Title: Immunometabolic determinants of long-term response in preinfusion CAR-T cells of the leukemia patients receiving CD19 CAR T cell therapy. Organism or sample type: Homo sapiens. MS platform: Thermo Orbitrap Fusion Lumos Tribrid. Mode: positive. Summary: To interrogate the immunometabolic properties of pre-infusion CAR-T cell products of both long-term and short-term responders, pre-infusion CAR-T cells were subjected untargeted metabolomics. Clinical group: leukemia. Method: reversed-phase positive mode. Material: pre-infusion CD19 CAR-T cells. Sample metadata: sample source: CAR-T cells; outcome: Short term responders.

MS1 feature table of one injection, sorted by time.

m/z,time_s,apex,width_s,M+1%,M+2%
147.0307,2,2.8e5,2,-,-
127.0389,3,6.3e5,2,-,-
120.0236,3,4.6e5,4,-,-
107.9504,3,2.1e5,11,-,-
167.9771,3,1.9e5,6,-,-
102.0130,3,1.9e5,11,-,-
199.9966,3,1.8e5,6,-,-
162.9562,3,1.8e5,5,-,-
143.0396,3,1.4e5,3,-,-
130.0079,3,6.4e5,4,-,-
116.1069,3,2.5e5,30,-,-
148.0186,3,2.1e5,10,-,-
226.9751,3,1.8e5,4,-,-
138.9858,3,1.6e5,4,-,-
127.0865,4,9.1e5,3,-,-
125.0961,4,7.2e5,4,-,-
129.0658,4,6.4e5,4,-,-
113.0960,4,6.3e5,27,-,-
116.0526,5,1.7e5,23,-,-
115.0753,6,1.2e6,6,-,-
131.0522,6,4.0e5,5,-,-
127.0753,6,1.0e6,5,-,-
139.1116,6,1.0e6,3,12,-
111.0804,6,8.1e5,7,-,-
131.0815,6,4.7e5,39,-,-
143.1067,7,1.2e6,27,-,-
109.1011,7,1.0e6,6,-,-
125.0363,7,4.3e5,4,-,-
147.1129,7,3.9e5,34,-,-
149.0962,7,2.5e5,51,-,-
143.0452,7,2.2e5,38,-,-
151.1118,7,5.5e5,52,-,-
178.2831,7,3.2e5,3,-,-
130.0862,7,2.9e5,51,-,-
136.9708,7,2.4e5,15,-,-
161.1324,7,1.9e5,32,-,-
139.0865,7,1.8e5,50,-,-
115.0865,8,7.7e5,8,-,-
359.0286,8,5.3e5,39,-,-
371.0792,8,3.1e5,15,-,-
